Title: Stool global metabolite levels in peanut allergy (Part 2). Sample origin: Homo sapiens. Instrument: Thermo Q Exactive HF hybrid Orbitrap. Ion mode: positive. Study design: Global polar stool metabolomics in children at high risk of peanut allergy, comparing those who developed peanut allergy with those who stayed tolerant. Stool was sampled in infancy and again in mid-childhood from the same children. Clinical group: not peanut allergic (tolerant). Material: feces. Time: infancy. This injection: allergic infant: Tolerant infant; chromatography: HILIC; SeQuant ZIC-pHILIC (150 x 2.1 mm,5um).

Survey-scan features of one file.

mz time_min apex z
227.1278 3.71 1.1e6 -
88.0763 3.71 9.8e5 -
212.1495 3.71 9.7e5 -
176.0322 3.71 9.4e5 -
258.1495 3.71 7.3e5 1
195.1229 3.73 2.6e6 1
177.0737 3.73 8.2e5 -
188.1283 3.76 1.2e6 1
165.0484 3.76 9.1e5 1
176.1166 3.76 8.4e5 -
217.0973 3.79 2.7e7 1
114.0917 3.79 1.8e7 1
245.0922 3.79 2.0e6 1
173.1289 3.79 7.9e5 1
145.0973 3.81 4.1e6 -
143.1182 3.81 2.0e6 1
245.0918 3.81 1.7e6 1
220.1003 3.83 1.6e7 1
181.0973 3.83 6.4e6 1
269.0438 3.88 7.4e5 -
152.0707 3.92 1.5e8 1
167.9939 3.92 1.2e6 -
83.0611 3.97 1.7e6 1
110.0605 3.97 1.6e6 1
152.1049 3.97 7.2e5 1
151.0970 4.04 8.7e5 -
203.0817 4.14 1.0e7 1
211.1081 4.14 7.8e5 -
265.1183 4.16 1.7e7 -
100.0763 4.16 3.8e6 1
247.1080 4.16 1.5e6 -
151.0969 4.16 1.2e6 -
168.1234 4.16 1.1e6 -
192.0691 4.25 4.0e6 -
183.1131 4.25 2.9e6 -
180.0658 4.25 2.4e6 -
266.1221 4.25 9.0e5 -
151.0329 4.25 8.9e5 -
248.1128 4.27 1.6e6 1
301.1032 4.31 5.1e6 -
164.0934 4.31 1.4e6 1
198.0587 4.34 2.0e6 -
194.1040 4.34 1.4e6 1
96.0450 4.34 8.4e5 -
217.1550 4.41 3.7e6 1
286.2020 4.41 7.4e5 -
189.0661 4.52 2.0e7 1
131.0818 4.52 1.7e7 1
190.0501 4.52 5.7e6 -
118.0867 4.52 4.3e6 -
88.0764 4.52 1.9e6 -
159.1132 4.52 1.0e6 1
89.0716 4.55 9.2e6 1
229.1549 4.57 4.6e6 -
269.0448 4.57 2.9e6 -
167.0819 4.57 7.6e5 -
266.1219 4.63 1.1e6 -
162.0584 4.65 1.5e7 -
206.0848 4.65 1.3e7 -
279.0647 4.65 6.9e6 1
262.0383 4.65 3.2e6 1
144.9824 4.65 2.7e6 1
190.1077 4.65 1.1e6 1
182.0816 4.65 9.7e5 1
160.0971 4.79 2.1e6 1
154.0501 4.79 1.1e6 -
235.1192 4.79 9.5e5 1
249.0541 4.86 9.8e6 1
232.0276 4.86 8.2e6 1
167.0930 4.86 8.1e5 -
203.1393 4.93 2.8e6 -
199.1080 4.93 1.0e6 1
367.1139 4.93 7.4e5 -
212.1029 4.95 2.6e6 1
153.0660 4.97 8.9e7 1
127.0505 4.97 1.3e6 -
104.0711 5.00 3.3e6 -
69.0455 5.00 2.2e6 1
123.0478 5.03 8.7e5 -
261.0871 5.08 1.5e7 1
366.1119 5.10 1.2e7 -
160.0429 5.12 7.9e5 -
102.0919 5.15 8.5e5 -
367.1162 5.20 7.4e5 -
381.1557 5.25 1.8e7 1
140.0820 5.25 2.4e6 1
121.0400 5.25 1.2e6 1
170.0451 5.25 1.2e6 1
720.2812 5.25 8.8e5 -
202.1803 5.27 3.3e7 1
139.0503 5.31 8.3e6 1
146.0815 5.31 1.1e6 -
150.0778 5.31 7.4e5 -
151.0616 5.33 3.4e7 1
323.1061 5.33 9.0e6 -
246.1701 5.33 5.3e6 -
282.1198 5.33 4.4e6 1
679.2587 5.33 2.9e6 1
382.1599 5.33 1.4e6 1
340.1328 5.35 1.5e8 1
195.0767 5.35 3.1e6 1
233.1498 5.35 1.7e6 -
192.0690 5.40 8.6e5 1
180.0881 5.42 4.0e7 1
220.0640 5.49 4.0e6 -
362.1144 5.49 3.0e6 1
201.0874 5.49 1.8e6 1
124.0396 5.56 2.0e7 1
279.1347 5.59 7.4e5 -
342.1290 5.63 1.2e6 -
206.0815 5.65 4.6e6 1
276.1080 5.67 2.1e7 1
313.0854 5.67 1.9e7 1
113.0714 5.67 5.2e6 1
142.0865 5.67 3.9e6 1
247.1292 5.67 1.4e6 1
241.0934 5.76 9.0e5 -
170.0816 5.78 7.2e5 -
88.0764 5.81 2.6e7 -
160.0971 5.81 3.4e6 -
331.0788 5.81 9.0e5 1
113.0351 5.83 2.3e6 -
89.0797 5.88 1.1e6 -
190.1078 5.94 1.1e6 1
116.0711 5.94 8.8e5 -
232.1547 5.97 1.2e6 1
189.1236 5.99 4.8e6 1
128.0711 5.99 1.3e6 -
211.1081 5.99 1.1e6 -
139.0506 5.99 8.6e5 -
162.0587 6.02 4.7e6 -
114.0918 6.02 1.4e6 1
162.0764 6.02 9.9e5 1
154.0501 6.05 4.8e6 1
128.0822 6.05 1.8e6 1
104.0712 6.05 1.4e6 -
148.0430 6.05 1.4e6 1
222.0797 6.05 1.3e6 1
219.1345 6.07 2.4e6 -
235.1808 6.07 2.0e6 -
118.0867 6.07 1.2e6 -
188.0922 6.07 1.0e6 1
212.0954 6.09 9.0e6 1
268.1043 6.09 3.0e6 1
134.0273 6.09 3.0e6 1
197.0924 6.09 2.4e6 1
100.0763 6.09 9.6e5 -
158.0814 6.12 6.1e6 1
226.1188 6.12 1.0e6 1
272.0588 6.18 1.3e7 1
257.1133 6.18 1.9e6 1
217.1186 6.31 1.1e7 1
247.0713 6.31 1.2e6 1
220.1182 6.33 8.2e7 1
242.1001 6.33 8.4e6 1
163.1160 6.33 3.3e6 1
176.0920 6.33 2.7e6 1
144.9826 6.33 8.1e5 -
265.1513 6.33 8.0e5 2
150.1127 6.36 7.5e6 1
176.0710 6.38 1.4e6 1
162.1126 6.40 5.0e7 -
174.0764 6.40 2.8e6 -
114.0666 6.43 6.9e7 -
215.1394 6.43 3.4e6 1
235.1805 6.43 1.3e6 -
136.0619 6.45 1.9e7 1
212.1029 6.45 7.6e6 1
132.0659 6.45 2.3e6 -
171.0767 6.45 1.1e6 -
132.1022 6.47 1.4e6 -
137.0461 6.47 1.3e6 -
114.0880 6.47 1.2e6 -
114.0442 6.47 1.0e6 -
333.1779 6.47 9.1e5 1
333.1752 6.50 1.1e6 1
146.0813 6.53 2.9e7 1
166.0724 6.55 7.0e7 1
86.0607 6.55 1.2e7 1
279.1312 6.63 2.8e7 1
74.0608 6.63 2.6e7 1
174.1127 6.63 1.3e7 -
114.0884 6.63 5.3e6 -
114.0449 6.63 4.1e6 -
259.1411 6.66 1.2e6 -
280.1335 6.66 9.8e5 -
114.0440 6.68 4.6e6 -
227.1868 6.68 1.2e6 -
392.1920 6.68 7.3e5 1
115.0637 6.70 1.1e7 1
228.1216 6.70 2.1e6 1
113.7774 6.70 9.9e5 -
114.0666 6.72 1.1e9 1
227.1251 6.72 3.3e8 1
259.1390 6.72 1.5e6 1
185.1111 6.72 9.4e5 -
228.1228 6.74 2.6e6 -
114.0877 6.76 1.9e6 -
249.1061 6.76 1.1e6 -
185.1114 6.76 9.9e5 1
114.3568 6.76 8.1e5 -
114.0447 6.79 4.7e6 1
229.1539 6.79 1.7e6 -
249.1077 6.79 1.3e6 -
136.0485 6.84 3.0e6 -
114.0550 6.84 9.9e5 -
252.1438 6.84 8.6e5 2
143.0819 6.84 8.5e5 -
141.0659 6.87 2.4e7 1
114.0443 6.87 4.3e6 -
252.1416 6.89 9.7e5 2
181.0532 6.89 9.0e5 -
114.0450 6.91 2.9e6 -
241.1553 6.91 2.0e6 1
192.1055 6.94 9.3e6 1
175.0791 6.94 9.7e5 -
114.0893 6.96 2.5e6 -
294.1552 6.99 1.6e6 1
241.1538 7.01 1.6e6 -
222.0802 7.01 1.5e6 1
215.1399 7.01 7.4e5 -
229.1548 7.03 1.4e7 1
115.0869 7.03 1.3e7 1
294.1535 7.03 1.3e6 1
222.0787 7.03 1.0e6 1
166.0864 7.06 2.9e8 1
120.0811 7.09 4.5e7 1
176.1136 7.09 2.4e7 -
103.0548 7.09 2.3e6 1
166.1246 7.11 1.3e6 1
129.1051 7.11 1.3e6 -
175.1107 7.11 1.0e6 -
178.0534 7.14 1.9e7 1
166.0469 7.14 1.0e6 1
302.1248 7.16 3.3e6 1
159.0280 7.18 7.8e6 -
137.0460 7.20 6.5e7 1
162.0763 7.20 1.0e7 1
212.0953 7.22 1.1e7 -
174.0765 7.22 9.5e5 -
104.0712 7.24 1.8e6 -
89.1080 7.24 9.2e5 -
196.0609 7.27 1.4e6 -
172.0971 7.29 1.4e6 1
127.0619 7.29 8.6e5 -
197.1022 7.31 6.9e6 1
144.9825 7.31 8.7e5 -
167.0375 7.31 7.6e5 -
219.0841 7.34 1.2e7 1
158.0815 7.34 2.9e6 1
213.1237 7.34 2.6e6 1
191.0853 7.34 1.7e6 -
176.0922 7.34 1.2e6 1
255.1348 7.34 8.3e5 -
255.1330 7.34 7.8e5 -
148.0970 7.38 1.7e8 1
102.0919 7.38 4.3e6 1
102.0556 7.38 3.5e6 1
126.0665 7.43 1.1e7 1
261.0953 7.43 9.5e5 1
148.1296 7.43 8.1e5 1
235.1806 7.48 1.2e6 -
261.0935 7.48 7.8e5 -
140.0708 7.52 6.9e6 1
122.0757 7.52 1.4e6 -
122.0695 7.52 8.6e5 -
121.0724 7.55 9.1e7 1
102.0667 7.59 5.5e6 1
132.1293 7.59 1.3e6 3
144.1021 7.62 2.3e7 1
132.0739 7.62 1.1e6 -
87.1005 7.66 7.5e5 -
132.1021 7.68 2.9e8 1
198.0876 7.68 1.1e7 1
293.0566 7.68 8.3e6 1
271.0747 7.71 4.6e7 1
132.0746 7.71 1.5e6 1
160.0971 7.76 4.7e6 1
190.0826 7.78 2.1e6 1
141.0660 7.81 1.8e8 1
150.0776 7.81 2.4e7 1
130.0502 7.81 1.5e7 1
202.1190 7.81 2.8e6 -
246.1076 7.81 1.0e6 1
204.1232 7.83 2.4e7 1
123.0556 7.83 1.4e7 1
247.0926 7.83 1.1e7 1
137.0461 7.83 2.2e6 -
134.0814 7.83 2.1e6 1
208.0604 7.83 2.0e6 1
213.1236 7.83 1.9e6 -
246.1092 7.83 1.4e6 1
141.0964 7.83 8.9e5 1
142.0634 7.83 8.6e5 -
166.0867 7.83 7.7e5 -
173.0925 7.86 3.3e6 -
202.1192 7.91 1.5e6 -
269.0892 7.91 7.6e5 1
162.0762 7.93 2.9e7 1
212.0951 7.93 3.0e6 1
130.0867 7.93 1.7e6 -
134.0328 7.93 1.5e6 -
176.0921 7.93 1.2e6 -
102.0556 7.93 8.1e5 -
112.0510 7.95 5.7e7 1
118.0627 7.95 2.1e6 -
223.0928 7.95 1.0e6 1
223.0948 7.95 8.8e5 1
132.1301 7.98 1.2e6 -
280.1400 7.98 1.2e6 1
92.1108 7.98 1.1e6 -
86.0971 8.01 2.6e7 -
118.1097 8.01 5.1e6 -
189.0873 8.01 3.2e6 -
318.1897 8.01 1.3e6 1
318.1923 8.01 1.2e6 1
139.1192 8.04 1.8e7 -
118.0635 8.04 5.1e6 1
280.1378 8.06 1.3e6 1
118.1092 8.09 4.5e6 1
118.0628 8.09 3.8e6 1
119.0839 8.09 1.8e6 -
235.1661 8.09 1.3e6 1
132.1293 8.09 1.1e6 -
189.0737 8.09 7.7e5 -
118.0866 8.12 9.1e8 1
235.1642 8.12 1.3e6 1
118.1102 8.14 4.6e6 1
118.0641 8.14 3.3e6 1
175.0716 8.22 1.2e7 1
139.0503 8.25 1.1e8 1
148.0608 8.25 1.6e6 -
150.0585 8.28 1.6e8 1
161.0922 8.28 7.5e7 1
88.0764 8.28 6.9e7 1
133.0320 8.28 1.0e7 -
182.0816 8.28 3.9e6 1
183.0745 8.28 2.4e6 1
104.0535 8.28 1.8e6 -
205.0973 8.30 8.1e7 1
156.0722 8.30 2.6e7 -
174.1243 8.30 1.2e6 1
114.0666 8.32 2.3e7 -
188.0708 8.32 1.6e7 1
148.0971 8.32 2.8e6 -
146.0815 8.32 1.1e6 -
118.0642 8.32 1.1e6 -
166.0868 8.32 8.2e5 -
191.0853 8.37 1.2e6 -
138.0249 8.37 8.1e5 1
138.0256 8.42 1.7e6 1
191.0854 8.42 1.2e6 -
111.0559 8.42 7.9e5 -
157.0610 8.44 6.0e7 1
129.1026 8.44 3.8e6 1
138.0552 8.46 3.5e8 1
100.0511 8.46 2.5e6 -
246.1076 8.46 1.4e6 1
246.1092 8.50 1.4e6 1
138.0266 8.50 1.3e6 1
221.0962 8.52 7.4e5 -
222.0974 8.57 1.4e7 1
204.0870 8.57 1.1e7 -
244.0796 8.57 4.7e6 1
154.0502 8.57 1.2e6 1
138.0852 8.57 1.1e6 -
119.0165 8.59 5.0e6 1
136.0430 8.59 3.7e6 -
178.1076 8.68 6.8e7 1
224.1130 8.68 1.5e7 1
187.1080 8.68 5.8e6 1
246.0950 8.68 4.9e6 1
200.0898 8.68 2.8e6 1
153.0411 8.68 1.4e6 1
285.0905 8.70 2.5e7 1
212.0953 8.70 1.4e7 1
213.1235 8.70 6.1e6 1
134.0815 8.70 4.2e6 1
307.0726 8.70 3.1e6 1
204.1348 8.70 1.7e6 1
235.1807 8.70 1.6e6 -
236.1496 8.70 1.4e6 1
175.0718 8.73 3.0e6 1
256.1294 8.73 2.5e6 1
189.1237 8.73 7.2e5 1
127.0505 8.78 8.2e6 -
89.1080 8.78 1.4e6 1
148.0973 8.80 1.0e6 -
104.0902 8.82 7.9e5 -
177.0873 8.84 4.0e6 -
244.0799 8.84 8.5e5 -
104.0901 8.84 8.3e5 -
160.0972 8.86 2.9e6 1
203.0530 8.86 2.2e6 1
104.0518 8.89 1.0e6 -
104.0909 8.89 9.0e5 -
104.0712 8.95 2.1e8 1
198.1239 8.95 6.8e6 1
229.1185 8.97 5.0e6 1
235.1805 8.97 1.1e6 1
